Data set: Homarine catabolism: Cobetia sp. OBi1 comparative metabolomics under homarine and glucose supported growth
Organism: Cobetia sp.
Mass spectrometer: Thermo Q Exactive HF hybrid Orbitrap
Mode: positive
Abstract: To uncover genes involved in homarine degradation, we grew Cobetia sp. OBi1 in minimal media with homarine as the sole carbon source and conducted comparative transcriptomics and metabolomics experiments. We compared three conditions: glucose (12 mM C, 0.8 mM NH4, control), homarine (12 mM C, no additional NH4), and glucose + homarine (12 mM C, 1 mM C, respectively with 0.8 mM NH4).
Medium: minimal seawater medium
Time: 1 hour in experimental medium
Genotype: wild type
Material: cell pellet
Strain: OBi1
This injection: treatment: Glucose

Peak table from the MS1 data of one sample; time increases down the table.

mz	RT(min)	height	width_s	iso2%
127.062	6.04	4.1e4	20	-
158.137	6.04	1.6e4	85	-
218.212	6.04	9.5e3	12	-
234.186	6.04	9.4e3	36	-
251.985	6.04	9.3e3	28	-
132.965	6.04	9.2e3	16	-
94.046	6.06	9.0e3	9	-
123.081	6.08	1.6e4	12	-
493.328	6.08	8.9e3	23	-
354.940	6.09	1.4e4	76	-
208.170	6.09	1.1e4	43	-
324.846	6.09	9.8e3	25	-
384.404	6.09	8.9e3	35	-
312.910	6.11	8.4e3	15	-
190.958	6.13	1.1e4	67	-
169.074	6.13	1.1e4	23	-
140.986	6.13	8.3e3	18	-
153.103	6.13	8.2e3	12	-
157.170	6.13	8.1e3	4	-
136.022	6.14	1.0e4	28	-
165.114	6.14	9.8e3	44	-
318.028	6.14	8.7e3	30	-
330.264	6.14	8.2e3	10	-
186.222	6.14	8.1e3	6	-
198.113	6.14	7.9e3	10	-
156.139	6.16	1.3e4	50	-
112.112	6.16	8.5e3	15	-
448.365	6.16	8.4e3	9	-
96.056	6.18	4.8e4	16	-
85.052	6.18	1.9e4	14	-
220.170	6.18	1.0e4	57	-
107.071	6.18	9.0e3	34	-
120.056	6.19	2.2e4	16	-
106.066	6.19	1.8e4	20	-
447.348	6.19	1.4e4	69	-
140.144	6.19	1.2e4	59	-
429.017	6.19	1.1e4	19	-
126.077	6.19	1.0e4	8	-
226.054	6.19	8.5e3	6	-
186.186	6.19	8.3e3	17	-
